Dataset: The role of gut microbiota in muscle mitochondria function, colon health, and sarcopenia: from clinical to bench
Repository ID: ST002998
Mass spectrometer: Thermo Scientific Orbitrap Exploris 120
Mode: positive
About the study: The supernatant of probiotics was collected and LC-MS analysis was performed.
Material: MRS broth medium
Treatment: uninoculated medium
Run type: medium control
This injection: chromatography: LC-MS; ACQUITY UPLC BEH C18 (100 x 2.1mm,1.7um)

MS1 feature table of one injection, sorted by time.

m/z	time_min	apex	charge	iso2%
305.1	2.79	1.2e6	-	-
723.1	2.79	1.0e6	1	-
301.1	2.79	9.4e5	-	-
710.4	2.79	9.0e5	-	-
708.4	2.79	8.1e5	-	-
695.1	2.79	7.3e5	-	-
494.3	2.79	6.0e5	-	-
695.8	2.79	5.9e5	-	-
397.2	2.79	5.8e5	-	-
177.1	2.80	3.6e6	-	-
552.3	2.80	3.4e6	-	-
724.8	2.80	1.6e6	-	-
724.4	2.80	1.4e6	1	-
710.1	2.80	1.2e6	-	-
709.8	2.80	1.0e6	-	-
568.3	2.80	9.9e5	1	-
274.2	2.80	9.5e5	-	-
695.4	2.80	9.2e5	-	-
725.1	2.80	8.5e5	-	-
368.2	2.80	7.3e5	-	-
457.2	2.80	6.9e5	-	-
625.3	2.80	6.8e5	1	-
1078.2	2.80	5.7e5	-	-
359.2	2.80	5.5e5	-	-
1077.7	2.80	5.5e5	1	-
498.3	2.80	5.4e5	1	-
271.2	2.82	3.1e6	-	-
753.8	2.82	3.0e6	1	-
739.5	2.82	2.9e6	-	-
589.3	2.82	2.5e6	-	-
739.1	2.82	2.3e6	1	-
739.8	2.82	1.6e6	-	-
283.1	2.82	1.3e6	-	-
782.1	2.82	1.3e6	-	-
767.5	2.82	1.3e6	-	-
767.1	2.82	1.2e6	-	-
194.2	2.82	9.8e5	-	-
737.8	2.82	9.6e5	1	-
738.1	2.82	9.6e5	1	-
767.8	2.82	9.4e5	-	-
752.4	2.82	9.3e5	1	-
1121.7	2.82	8.7e5	1	-
275.1	2.82	7.5e5	-	-
1099.7	2.82	7.1e5	-	-
420.1	2.82	6.0e5	-	-
1100.2	2.82	6.0e5	-	-
662.4	2.82	5.5e5	-	-
472.3	2.82	5.3e5	-	-
783.5	2.83	4.0e6	1	4
768.8	2.83	3.4e6	1	-
783.1	2.83	3.1e6	1	5
768.5	2.83	3.1e6	1	-
754.1	2.83	2.8e6	-	-
769.1	2.83	2.5e6	-	-
783.8	2.83	2.3e6	-	-
754.5	2.83	2.0e6	-	-
739.3	2.83	2.0e6	1	-
70.1	2.83	1.4e6	-	-
711.4	2.83	1.3e6	1	-
811.5	2.83	1.2e6	-	-
796.8	2.83	1.2e6	-	-
752.8	2.83	1.1e6	-	-
203.1	2.83	7.8e5	-	-
723.4	2.83	7.5e5	-	-
797.1	2.83	7.5e5	-	-
753.1	2.83	7.0e5	-	-
574.3	2.83	6.7e5	-	-
195.1	2.83	6.3e5	-	-
618.3	2.83	6.2e5	1	-
125.1	2.83	5.4e5	-	-
130.1	2.84	4.7e6	-	-
798.2	2.84	3.9e6	1	-
797.8	2.84	3.4e6	1	-
798.5	2.84	2.8e6	-	-
690.3	2.84	1.9e6	1	15
303.1	2.84	1.4e6	-	-
112.1	2.84	1.2e6	-	-
781.8	2.84	9.0e5	-	-
796.5	2.84	9.0e5	1	-
811.8	2.84	7.7e5	-	-
266.1	2.85	7.0e6	1	-
812.8	2.85	3.5e6	-	-
827.5	2.85	3.2e6	1	-
812.5	2.85	2.8e6	1	-
827.2	2.85	2.7e6	1	-
813.2	2.85	2.4e6	-	-
827.8	2.85	2.1e6	-	-
253.1	2.85	1.8e6	-	-
225.1	2.85	9.2e5	-	-
826.2	2.85	9.0e5	-	-
72.5	2.85	8.8e5	-	-
825.8	2.85	8.0e5	-	-
811.1	2.85	7.9e5	1	-
444.2	2.85	7.3e5	1	-
324.1	2.85	6.8e5	-	-
74.9	2.85	6.6e5	-	-
223.1	2.85	5.5e5	-	-
150.1	2.86	6.9e6	1	4
391.2	2.86	3.1e6	1	-
842.2	2.86	2.7e6	-	-
856.9	2.86	2.6e6	1	-
841.8	2.86	2.4e6	1	-
218.1	2.86	1.9e6	-	-
856.5	2.86	1.8e6	1	-
842.5	2.86	1.8e6	-	-
239.1	2.86	1.7e6	-	-
857.2	2.86	1.6e6	-	-
285.1	2.86	1.3e6	-	-
202.1	2.86	1.2e6	-	-
840.8	2.86	7.5e5	-	-
855.5	2.86	7.4e5	-	-
208.2	2.86	6.8e5	-	-
855.2	2.86	6.3e5	1	-
871.5	2.87	2.1e6	-	-
871.2	2.87	1.7e6	1	-
886.2	2.87	1.5e6	-	-
871.9	2.87	1.4e6	-	-
885.9	2.87	1.2e6	1	-
197.1	2.87	1.2e6	-	-
900.5	2.87	9.9e5	1	-
165.1	2.87	9.4e5	-	-
840.5	2.87	7.7e5	1	-
841.2	2.87	6.6e5	-	-
870.2	2.87	6.3e5	-	-
855.8	2.87	6.3e5	-	-
427.2	2.88	2.1e6	-	-
428.2	2.88	1.5e6	-	-
886.5	2.88	9.6e5	-	-
900.9	2.88	9.3e5	-	-
915.6	2.88	7.7e5	-	-
901.2	2.88	7.6e5	-	-
680.2	2.88	7.0e5	-	-
915.9	2.88	5.9e5	-	-
669.2	2.88	5.7e5	-	-
138.1	2.89	5.2e6	-	-
139.1	2.89	4.9e6	-	-
305.1	2.89	4.9e6	1	-
286.2	2.89	2.4e6	-	-
421.3	2.89	1.2e6	-	-
289.1	2.91	6.8e6	-	-
311.1	2.91	5.6e6	1	-
287.2	2.91	3.9e6	1	-
116.1	2.91	3.6e6	-	-
452.2	2.91	1.6e6	-	-
1122.6	2.91	1.3e6	1	-
204.0	2.91	1.2e6	-	-
233.2	2.91	1.1e6	-	-
327.1	2.91	7.9e5	-	-
211.1	2.92	7.3e6	-	-
268.1	2.92	7.0e6	-	-
315.2	2.92	4.6e6	-	-
349.2	2.92	2.8e6	-	-
330.2	2.92	2.3e6	-	-
299.1	2.92	2.2e6	-	-
1100.6	2.92	2.1e6	1	28
430.3	2.92	1.5e6	-	-
277.1	2.92	1.4e6	-	-
425.2	2.92	1.1e6	1	-
195.1	2.92	9.0e5	-	-
407.2	2.92	8.2e5	-	-
143.1	2.93	7.7e6	-	-
255.1	2.93	5.4e6	-	-
403.2	2.93	3.0e6	1	-
171.1	2.93	2.9e6	1	-
385.2	2.93	2.5e6	1	-
561.8	2.93	1.8e6	1	-
562.3	2.93	1.2e6	1	-
361.2	2.93	1.2e6	-	-
543.3	2.93	1.2e6	1	-
565.3	2.93	1.0e6	-	-
263.1	2.93	8.8e5	-	-
342.2	2.93	7.2e5	-	-
647.3	2.93	7.0e5	-	-
442.3	2.93	6.9e5	-	-
475.3	2.93	6.4e5	-	-
228.1	2.93	6.0e5	-	-
240.1	2.93	6.0e5	-	-
470.3	2.94	6.0e6	1	-
282.1	2.94	5.3e6	1	26
320.2	2.94	4.6e6	1	-
282.6	2.94	1.7e6	-	-
192.1	2.94	1.4e6	-	-
224.1	2.94	1.3e6	-	-
295.2	2.94	9.0e5	-	-
450.2	2.94	8.8e5	1	-
210.1	2.94	7.1e5	-	-
273.1	2.94	6.0e5	-	-
415.3	2.94	6.0e5	-	-
203.1	2.95	8.4e6	-	-
275.1	2.95	5.6e6	-	-
290.2	2.95	3.2e6	-	-
402.2	2.95	3.0e6	-	-
486.3	2.95	2.9e6	1	-
380.2	2.95	2.4e6	-	-
468.3	2.95	1.8e6	-	-
188.1	2.95	1.1e6	-	-
244.1	2.95	9.8e5	-	-
254.6	2.95	9.4e5	-	-
432.2	2.95	9.2e5	-	-
198.1	2.95	8.4e5	-	-
655.4	2.95	6.4e5	-	-
460.3	2.95	6.3e5	1	-
375.2	2.95	6.2e5	-	-
370.2	2.95	6.1e5	-	-
457.2	2.95	6.0e5	-	-
336.2	2.95	5.7e5	-	-
323.1	2.95	5.5e5	-	-
331.2	2.96	8.0e6	1	-
227.1	2.96	4.9e6	-	-
353.2	2.96	3.4e6	1	-
443.2	2.96	3.1e6	1	-
249.1	2.96	2.7e6	-	-
435.2	2.96	2.5e6	1	-
676.4	2.96	2.2e6	1	-
200.1	2.96	1.5e6	-	-
661.8	2.96	1.4e6	1	-
453.1	2.96	1.0e6	-	-
480.3	2.96	9.1e5	1	20
369.2	2.96	7.1e5	-	-
431.2	2.96	6.4e5	-	-
494.3	2.96	6.1e5	1	-
218.1	2.96	5.6e5	-	-
387.0	2.97	8.1e6	1	7
126.0	2.97	4.8e6	-	-
340.2	2.97	3.7e6	1	-
472.3	2.97	3.7e6	1	-
388.0	2.97	3.2e6	1	-
387.5	2.97	2.8e6	-	-
398.0	2.97	1.6e6	1	-
302.2	2.97	1.2e6	-	-
662.3	2.97	1.0e6	-	-
308.1	2.97	9.6e5	-	-
376.2	2.97	8.9e5	-	-
773.1	2.97	5.8e5	-	-
178.1	2.97	5.4e5	-	-
692.3	2.98	2.5e6	1	-
187.1	2.98	1.6e6	-	-
162.1	2.98	1.4e6	-	-
159.1	2.98	1.2e6	1	-
326.1	2.98	9.7e5	-	-
345.2	2.98	6.7e5	-	-
458.3	2.98	5.6e5	-	-
417.2	2.98	5.6e5	-	-
157.1	2.98	5.5e5	-	-
393.2	2.98	5.5e5	-	-
223.1	2.99	2.5e6	-	-
217.1	2.99	1.4e6	-	-
619.3	2.99	7.7e5	-	-
597.3	2.99	5.4e5	1	-
289.1	3.00	6.5e6	-	-
148.1	3.00	5.2e6	-	-
300.1	3.00	4.7e6	1	-
169.1	3.00	3.8e6	1	-
294.2	3.00	3.0e6	-	-
347.2	3.00	1.8e6	-	-
429.2	3.00	1.6e6	-	-
298.1	3.00	1.2e6	-	-
241.1	3.00	1.1e6	-	-
253.1	3.00	1.1e6	-	-
145.1	3.00	9.4e5	-	-
258.2	3.00	7.8e5	-	-
197.1	3.00	7.3e5	-	-
377.2	3.02	4.1e6	1	13
357.2	3.02	3.0e6	1	-
316.2	3.02	2.5e6	-	-
317.2	3.02	2.1e6	1	-
466.2	3.02	1.2e6	-	-
535.3	3.02	1.0e6	-	-
591.3	3.02	9.4e5	-	-
613.4	3.02	8.6e5	1	-
493.2	3.02	6.2e5	-	-
569.3	3.02	6.0e5	-	-
192.1	3.02	5.8e5	-	-
186.1	3.02	5.5e5	-	-
626.3	3.02	5.4e5	-	-
553.3	3.03	6.2e6	1	5
387.2	3.03	3.4e6	-	-
698.4	3.03	2.2e6	1	-
306.2	3.03	2.2e6	-	-
409.2	3.03	1.2e6	-	-
525.3	3.03	1.1e6	-	-
533.3	3.03	1.1e6	-	-
476.2	3.03	1.0e6	1	-
657.4	3.03	8.0e5	1	-
723.4	3.03	7.7e5	-	-
450.2	3.03	7.6e5	-	-
454.2	3.03	7.6e5	-	-
1001.5	3.03	7.0e5	-	-
657.9	3.03	6.8e5	-	-
720.4	3.03	6.5e5	-	-
521.3	3.03	6.5e5	-	-
701.9	3.03	6.1e5	-	-
679.4	3.03	6.1e5	-	-
635.9	3.03	6.1e5	-	-
507.3	3.03	5.5e5	-	-
245.1	3.04	4.2e6	-	-
147.1	3.04	4.1e6	-	-
674.3	3.04	3.7e6	1	-
123.0	3.04	3.5e6	-	-
350.1	3.04	2.7e6	-	-
401.3	3.04	2.2e6	-	-
180.1	3.04	2.2e6	-	-
381.2	3.04	2.1e6	1	-
391.2	3.04	1.9e6	-	-
284.1	3.04	1.9e6	-	-
272.2	3.04	1.6e6	-	-
407.1	3.04	1.4e6	1	-
195.1	3.04	1.3e6	-	-
701.4	3.04	1.3e6	1	-
603.3	3.04	1.2e6	1	-
339.2	3.04	1.1e6	-	-
355.1	3.04	1.1e6	1	-
635.4	3.04	1.1e6	-	-
745.4	3.04	1.0e6	-	-
503.3	3.04	1.0e6	1	-
627.4	3.04	9.2e5	-	-
679.9	3.04	8.3e5	-	-
851.5	3.04	7.9e5	1	-
745.9	3.04	7.4e5	-	-
736.4	3.04	6.6e5	-	-
723.9	3.04	6.5e5	-	-
767.4	3.04	6.4e5	-	-
695.3	3.04	6.3e5	-	-
492.2	3.04	6.1e5	-	-
600.3	3.04	5.8e5	-	-
668.4	3.04	5.7e5	-	-
314.1	3.04	5.6e5	-	-
422.2	3.04	5.5e5	-	-
348.1	3.04	5.4e5	-	-
373.2	3.05	9.5e5	-	-
219.0	3.06	7.3e6	-	-
128.1	3.06	8.4e5	-	-
750.3	3.07	1.3e6	-	-
371.2	3.07	1.2e6	-	-
697.3	3.07	7.1e5	-	-
558.2	3.07	6.8e5	-	-
283.1	3.07	6.6e5	-	-
763.3	3.07	6.5e5	-	-
558.7	3.07	6.5e5	-	-
267.1	3.07	6.1e5	-	-
719.3	3.07	5.6e5	-	-
292.1	3.08	3.6e6	-	-
440.2	3.08	6.5e5	-	-
741.4	3.08	6.2e5	-	-
257.0	3.09	4.8e6	-	-
166.9	3.09	3.0e6	-	-
251.0	3.09	2.8e6	-	-
349.0	3.09	1.5e6	-	-
148.9	3.09	1.0e6	-	-
259.0	3.09	7.0e5	-	-
246.1	3.09	6.0e5	-	-
238.9	3.10	1.3e6	-	-
208.0	3.10	1.2e6	-	-
736.9	3.10	1.0e6	1	-
345.0	3.10	8.1e5	-	-
318.9	3.10	6.3e5	-	-
400.2	3.10	5.9e5	-	-
401.9	3.10	5.9e5	-	-
681.9	3.12	8.3e6	1	-
432.9	3.12	7.9e6	1	14
726.8	3.12	6.9e6	1	26
290.0	3.12	6.8e6	-	-
822.8	3.12	6.4e6	1	-
485.9	3.12	6.2e6	1	-
824.8	3.12	4.9e6	1	30
683.9	3.12	4.6e6	1	25
779.8	3.12	3.7e6	1	-
585.9	3.12	3.6e6	1	-
920.8	3.12	3.6e6	1	-
336.9	3.12	3.0e6	-	-
922.8	3.12	2.9e6	1	-
877.8	3.12	2.3e6	-	-
781.8	3.12	2.2e6	1	-
487.9	3.12	2.0e6	1	15
1018.7	3.12	1.9e6	-	-
879.8	3.12	1.5e6	-	-
1020.7	3.12	1.3e6	-	-
924.8	3.12	1.2e6	-	-
819.8	3.12	1.1e6	-	-
70.1	3.12	9.7e5	-	-
638.9	3.12	9.6e5	1	-
721.8	3.12	9.1e5	1	-
443.0	3.12	8.0e5	-	-
783.9	3.12	7.6e5	-	-
541.0	3.12	7.4e5	-	-
1118.7	3.12	7.0e5	-	-
1116.7	3.12	6.9e5	-	-
821.8	3.12	6.8e5	-	-
917.8	3.12	6.6e5	-	-
738.9	3.12	6.6e5	-	-
640.9	3.12	5.5e5	-	-
290.9	3.13	4.1e6	1	29
666.8	3.13	4.1e6	1	-
372.8	3.13	3.5e6	1	-
470.8	3.13	3.4e6	-	-
764.7	3.13	3.3e6	-	-
668.8	3.13	2.4e6	1	20
568.8	3.13	2.4e6	1	-
862.7	3.13	2.4e6	1	-
766.7	3.13	2.1e6	1	-
